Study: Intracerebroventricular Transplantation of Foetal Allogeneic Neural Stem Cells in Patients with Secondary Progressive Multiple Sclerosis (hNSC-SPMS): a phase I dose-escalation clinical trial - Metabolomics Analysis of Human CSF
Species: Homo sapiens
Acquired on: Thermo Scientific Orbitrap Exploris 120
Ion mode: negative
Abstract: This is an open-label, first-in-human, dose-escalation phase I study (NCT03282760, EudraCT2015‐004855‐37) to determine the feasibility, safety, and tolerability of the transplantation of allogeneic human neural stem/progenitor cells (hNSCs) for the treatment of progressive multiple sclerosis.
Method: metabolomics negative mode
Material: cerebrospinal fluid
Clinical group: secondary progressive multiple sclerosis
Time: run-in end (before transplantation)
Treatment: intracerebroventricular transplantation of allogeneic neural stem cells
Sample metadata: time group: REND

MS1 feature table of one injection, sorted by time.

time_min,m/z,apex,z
2.12,277.0332,1.1e6,-
2.12,321.0627,1.0e6,-
2.12,126.9647,7.0e5,-
2.12,150.0092,6.2e5,-
2.12,242.0382,1.3e6,-
2.12,301.0058,1.1e6,-
2.13,375.0787,9.2e5,-
2.13,167.0202,8.1e5,-
2.13,545.2645,7.2e5,-
2.14,301.0777,1.4e6,-
2.14,359.0476,9.5e5,-
2.14,429.1802,6.6e5,-
2.14,461.1160,5.1e5,-
2.14,345.0318,5.1e5,-
2.14,831.5952,3.5e5,-
2.14,151.0065,3.2e5,-
2.14,263.0597,1.2e6,-
2.14,371.1382,6.6e5,-
2.14,195.1390,5.4e5,-
2.14,383.1747,4.7e5,-
2.14,804.5759,4.6e5,-
2.14,357.1226,4.1e5,-
2.14,866.5914,4.1e5,-
2.14,744.1399,3.3e5,1
2.14,311.1173,3.1e5,-
2.14,869.6101,3.0e5,-
2.14,366.1634,2.9e5,-
2.14,465.3073,2.8e5,-
2.14,417.2679,2.2e5,-
2.14,779.5638,2.1e5,-
2.14,366.2680,2.1e5,-
2.14,147.9466,2.0e5,-
2.14,593.1220,1.2e5,-
2.14,762.5847,3.9e5,-
2.14,433.0120,3.4e5,-
2.14,101.0244,3.3e5,-
2.14,804.1972,3.3e5,-
2.14,792.5320,2.9e5,-
2.14,335.1173,2.8e5,-
2.14,843.5943,2.1e5,-
2.14,163.0764,1.6e5,-
2.14,459.1371,1.4e5,-
2.14,125.8991,1.3e5,-
2.14,115.0765,1.2e5,-
2.15,203.1078,3.5e5,-
2.15,443.1415,3.3e5,-
2.15,353.2065,2.2e5,-
2.15,465.0747,1.6e5,-
2.15,391.2887,1.5e5,-
2.15,313.2384,1.2e5,-
2.15,768.5309,1.0e5,-
2.15,366.1679,3.0e5,-
2.15,462.1163,2.0e5,-
2.15,357.2467,1.9e5,-
2.15,717.5270,1.6e5,-
2.15,427.1822,1.4e5,-
2.15,329.2884,1.3e5,-
2.15,509.3617,1.3e5,-
2.15,284.2677,1.2e5,-
2.16,421.0300,4.4e5,-
2.16,313.2021,3.3e5,-
2.16,125.8999,1.8e5,-
2.16,169.1234,1.0e6,-
2.16,467.2321,3.3e5,-
2.16,519.1580,1.4e5,-
2.17,303.0746,1.1e6,-
2.17,275.0363,7.2e5,-
2.17,409.1902,4.2e5,-
2.17,277.0334,3.4e5,-
2.17,495.2999,2.5e5,-
2.17,521.1373,2.3e5,-
2.17,826.5605,6.3e5,1
2.17,207.1391,5.7e5,-
2.17,445.1999,4.6e5,-
2.17,405.2678,2.4e5,-
2.17,136.8631,2.3e5,-
2.17,507.1216,2.1e5,-
2.17,797.1262,1.6e5,-
2.17,171.1391,1.3e5,-
2.18,868.6073,3.8e5,-
2.18,799.1247,1.2e5,-
2.18,874.4902,1.1e5,-
2.18,137.8919,8.2e4,-
2.18,253.0753,8.7e5,-
2.18,463.3282,8.5e5,-
2.18,419.1515,5.6e5,-
2.18,446.1703,2.6e5,-
2.18,156.9123,1.5e5,-
2.19,149.0095,1.3e6,-
2.19,425.0533,1.3e6,1
2.19,453.2710,1.2e6,-
2.19,375.0597,1.0e6,-
2.19,136.8917,8.6e5,-
2.19,168.0197,4.7e5,-
2.19,316.0572,4.4e5,-
2.19,169.0170,3.6e5,-
2.19,135.8948,3.2e5,-
2.19,367.1609,3.1e5,-
2.19,685.1515,3.0e5,-
2.19,317.0547,2.6e5,-
2.19,452.0723,1.9e5,-
2.19,348.2032,1.7e5,-
2.19,798.1265,1.2e5,-
2.19,201.9575,1.2e5,-
2.19,421.2627,1.2e5,-
2.19,151.0065,9.7e4,-
2.19,449.0434,1.4e6,1
2.19,435.0820,9.7e5,-
2.19,357.0682,4.3e5,-
2.19,282.9949,3.9e5,-
2.19,745.1180,3.4e5,-
2.19,343.0526,3.3e5,-
2.19,381.1954,2.8e5,-
2.19,150.9889,2.1e5,-
2.19,421.2993,1.3e5,-
2.19,222.1249,1.0e5,-
2.19,119.0350,9.7e4,-
2.19,335.0033,6.7e5,-
2.19,587.2207,6.5e5,-
2.19,255.1966,4.7e5,-
2.19,348.0276,4.2e5,-
2.19,409.1361,3.8e5,-
2.19,598.0988,3.5e5,-
2.19,303.0201,3.0e5,-
2.19,505.0514,2.9e5,-
2.19,686.1518,2.5e5,1
2.19,509.2611,1.7e5,-
2.19,225.7957,1.6e5,-
2.19,953.1226,1.3e5,-
2.19,339.2360,1.2e5,-
2.19,163.0401,1.1e5,-
2.20,509.0644,7.5e5,1
2.20,495.0488,6.8e5,-
2.20,445.2806,2.0e5,-
2.20,485.0199,1.9e5,-
2.20,419.2835,1.9e5,-
2.20,391.1253,1.6e5,-
2.20,385.2598,1.5e5,-
2.20,790.5598,1.2e5,-
2.20,867.5948,1.0e5,-
2.20,545.2641,1.0e5,-
2.20,687.5783,9.6e4,-
2.21,161.0458,8.7e5,-
2.21,315.0214,3.4e5,-
2.21,253.1808,2.6e5,-
2.21,225.0325,1.6e5,-
2.21,251.0961,1.4e5,-
2.21,179.0563,1.3e5,-
2.21,599.0958,1.2e5,-
2.21,85.0295,8.4e4,-
2.21,219.0878,8.2e4,-
2.21,247.8429,7.8e4,-
2.21,194.0823,5.0e5,-
2.21,451.0769,2.3e5,-
2.21,227.1653,2.2e5,-
2.21,443.0686,1.5e5,-
2.21,597.3678,1.2e5,-
2.21,420.1539,1.2e5,-
2.21,180.9568,1.1e5,-
2.21,404.2919,1.1e5,-
2.21,404.3280,1.1e5,-
2.21,672.1728,1.1e5,-
2.21,893.6105,1.1e5,-
2.22,445.3535,1.5e6,1
2.22,840.5759,1.4e6,1
2.22,255.2330,1.0e6,1
2.22,367.2153,9.3e5,1
2.22,431.3377,9.2e5,1
2.22,327.2178,9.0e5,1
2.22,306.1968,7.6e5,-
2.22,449.2945,7.2e5,-
2.22,313.2385,7.0e5,-
2.22,269.2122,3.2e5,-
2.22,253.2172,2.7e5,-
2.22,746.1186,2.3e5,-
2.22,426.1867,2.3e5,-
2.22,474.3878,1.8e5,-
2.22,418.3441,1.8e5,-
2.22,354.2032,1.4e5,-
2.22,457.2113,1.0e5,-
2.22,378.3008,8.9e4,-
2.22,653.3580,8.9e4,-
2.22,313.0965,1.2e6,-
2.22,377.2904,8.9e5,-
2.22,311.0629,8.3e5,-
2.22,307.1943,7.8e5,-
2.22,669.1749,5.6e5,1
2.22,367.2224,3.3e5,-
2.22,405.3042,2.9e5,-
2.22,253.0753,2.7e5,-
2.22,747.1171,2.1e5,-
2.22,361.2780,2.1e5,-
2.22,507.0307,2.0e5,1
2.22,421.3089,1.7e5,-
2.22,284.2676,1.7e5,-
2.22,403.2521,1.4e5,-
2.22,149.0608,1.2e5,-
2.22,852.5756,1.2e5,-
2.22,954.1231,9.9e4,-
2.22,547.4220,9.6e4,-
2.22,407.2832,9.5e4,-
2.22,855.5947,9.3e4,-
2.22,302.0053,8.6e4,-
2.22,369.0502,7.0e4,-
2.23,431.0327,1.2e6,1
2.23,391.0194,1.0e6,-
2.23,463.0590,6.8e5,-
2.23,241.1809,5.7e5,1
2.23,403.2886,4.6e5,-
2.23,451.0399,3.5e5,-
2.23,318.9799,2.1e5,-
2.23,955.1211,1.7e5,-
2.23,393.1045,1.6e5,-
2.23,449.0433,1.3e6,-
2.23,283.1551,5.7e5,-
2.23,655.1592,5.7e5,1
2.23,517.0462,4.9e5,-
2.23,352.2017,4.6e5,-
2.23,301.0058,3.5e5,-
2.23,377.0037,2.4e5,-
2.23,527.0751,2.4e5,-
2.23,284.9744,2.3e5,-
2.23,519.0429,2.0e5,-
2.23,611.4020,1.7e5,-
2.23,617.4819,1.5e5,-
2.23,304.9642,1.3e5,-
2.23,207.1058,1.1e5,-
2.23,466.3097,9.0e4,-
2.23,359.0106,8.4e4,-
2.23,469.2927,7.8e4,-
2.23,411.1696,1.3e6,-
2.23,311.2228,8.9e5,1
2.23,353.1997,7.5e5,-
2.23,405.2858,6.2e5,1
2.23,391.2704,4.4e5,-
2.23,403.3247,3.4e5,-
2.23,390.0936,2.9e5,-
2.23,433.0121,2.5e5,-
2.23,671.1725,2.1e5,-
2.23,335.1174,1.9e5,-
2.23,450.2969,1.9e5,-
2.23,226.0073,1.6e5,-
2.23,329.2883,1.6e5,-
2.23,817.1578,1.4e5,1
2.23,618.4787,1.4e5,-
2.23,501.4161,1.4e5,-
2.23,413.1663,1.4e5,-
2.23,363.1850,1.1e5,-
2.23,343.2490,1.0e5,-
2.23,118.0157,9.5e4,-
2.23,121.0296,8.3e4,-
2.24,225.0076,1.0e6,-
2.24,240.0229,9.4e5,-
2.24,428.8737,7.2e5,-
2.24,225.1496,5.7e5,1
2.24,473.3850,4.5e5,-
2.24,421.2808,2.6e5,-
2.24,112.9880,2.3e5,-
2.24,593.3731,2.3e5,-
2.24,392.3175,1.8e5,-
2.24,593.1224,1.7e5,-
2.24,469.2831,1.7e5,-
2.24,428.0504,1.4e5,-
2.24,132.9002,1.1e5,-
2.24,308.1979,1.1e5,-
2.24,469.1027,1.1e5,-
2.24,701.5941,1.1e5,-
2.24,731.0665,1.0e5,-
2.24,509.0099,9.7e4,-
2.24,223.0822,7.3e4,-
2.24,435.0820,1.4e6,-
2.24,893.1561,1.2e6,1
2.24,389.0766,1.1e6,-
2.24,425.0532,1.1e6,1
2.24,226.9869,8.6e5,-
2.24,417.3406,6.1e5,-
2.24,407.2655,5.2e5,-
2.24,821.1166,2.8e5,-
2.24,451.2914,2.7e5,-
2.24,366.2682,2.6e5,-
2.24,87.0088,1.4e5,-
2.24,536.3807,1.2e5,-
2.24,444.2451,1.1e5,-
2.24,143.1078,7.3e4,-
2.25,803.1062,5.4e5,1
2.25,183.1390,5.2e5,-
2.25,331.0707,3.3e5,-
2.25,389.0405,3.1e5,-
2.25,409.1361,2.9e5,-
2.25,897.1534,2.1e5,-
2.25,519.1037,1.6e5,-
2.25,743.5427,1.6e5,-
2.25,717.5274,1.6e5,-
2.25,510.3645,1.4e5,-
2.25,523.0618,1.2e5,-
2.25,368.2655,1.2e5,-
2.25,525.0412,7.7e4,-
2.25,599.0602,9.1e5,-
2.25,149.0093,5.2e5,-
2.25,243.1967,4.9e5,-
2.25,302.9850,3.7e5,-
2.25,449.0608,3.1e5,-
2.26,379.2162,6.5e5,-
2.26,502.0511,3.0e5,-
2.26,167.0377,1.4e6,-
2.26,74.9901,9.8e5,-
2.26,301.0411,8.7e5,-
2.26,173.0252,7.3e5,-
2.26,816.5326,3.6e5,-
2.26,136.8631,3.5e5,-
2.26,225.0618,3.5e5,-
2.26,645.1302,3.5e5,-
2.26,134.0473,3.3e5,-
2.26,454.2741,2.6e5,-
2.26,579.3573,2.2e5,-
2.27,377.0218,5.1e5,-
2.27,751.5480,3.7e5,-
2.27,236.0964,3.3e5,-
2.27,125.9000,2.8e5,-
2.27,823.1151,2.3e5,-
2.27,939.1619,2.3e5,-
2.27,501.0515,1.1e6,-
2.27,509.3620,9.1e5,-
2.27,89.0244,8.0e5,-
2.27,503.0481,5.2e5,-
2.27,929.1328,5.2e5,1
2.27,376.0238,3.9e5,-
2.27,103.0401,3.3e5,-
2.27,528.0703,2.9e5,-
2.27,511.0801,2.8e5,-
2.28,366.2226,1.1e6,-
2.28,895.1550,7.3e5,1
2.28,377.2903,6.3e5,-
2.28,742.5393,5.7e5,-
2.28,716.5235,3.6e5,-
2.28,377.2992,3.3e5,-
2.28,239.0775,3.2e5,-
2.28,418.3439,1.9e5,-
2.28,226.9868,6.9e5,-
2.28,468.2899,5.3e5,-
2.28,392.3094,4.0e5,-
2.28,493.1235,3.6e5,-
2.28,391.2888,1.7e5,-
2.28,453.0904,1.2e6,-
2.28,743.1393,9.9e5,-
2.28,479.1081,9.6e5,1
2.28,509.0095,9.0e5,-
2.28,439.0751,7.9e5,-
2.28,503.0694,7.8e5,-
2.28,744.1394,7.6e5,1
2.28,581.1040,7.6e5,-
2.28,495.0488,6.4e5,-
2.28,471.0795,5.8e5,-
2.28,432.0822,5.0e5,-
2.28,345.0319,5.0e5,-
2.28,515.1812,3.2e5,-
2.28,533.3520,3.2e5,-
2.28,477.0923,2.7e5,-
2.28,135.8948,2.6e5,-
2.28,242.0560,2.5e5,-
2.28,874.4905,1.7e5,-
2.28,221.8004,1.4e5,-
2.28,301.0778,1.2e5,-
2.29,123.9021,6.3e5,-
2.29,507.1214,2.1e5,-
2.29,378.2938,1.5e5,-
2.29,157.0869,1.1e5,-
2.29,595.1018,8.2e5,1
2.29,523.0621,6.6e5,1
2.29,505.0514,4.2e5,-
2.29,403.2885,3.4e5,-
2.29,932.1307,3.4e5,1
2.29,311.0629,3.1e5,-
2.29,166.9937,2.9e5,-
2.29,242.0599,1.3e5,-
2.29,121.0296,1.1e5,-
2.29,898.4904,1.1e5,-
2.30,134.8947,1.2e6,-
2.30,242.0385,5.8e5,-
2.30,282.9950,4.8e5,-
2.30,167.0201,3.7e5,-
2.30,526.0908,3.4e5,-
2.30,301.0058,3.2e5,-
2.30,620.2842,3.0e5,-
2.30,465.3073,2.2e5,-
2.30,817.1577,1.8e5,-
2.30,892.6075,1.4e5,-
2.30,387.0972,1.1e6,-
2.30,353.0490,1.0e6,-
2.30,463.0954,9.8e5,1
2.30,317.0723,9.5e5,-
2.30,357.0138,8.1e5,-
2.30,519.1036,7.4e5,-
2.30,619.2830,4.7e5,-
2.30,367.1253,3.9e5,-
2.30,269.0338,3.0e5,-
2.30,393.1047,2.9e5,-
2.30,405.3043,2.1e5,-
2.30,329.2883,1.6e5,-
2.30,746.1181,1.2e5,-
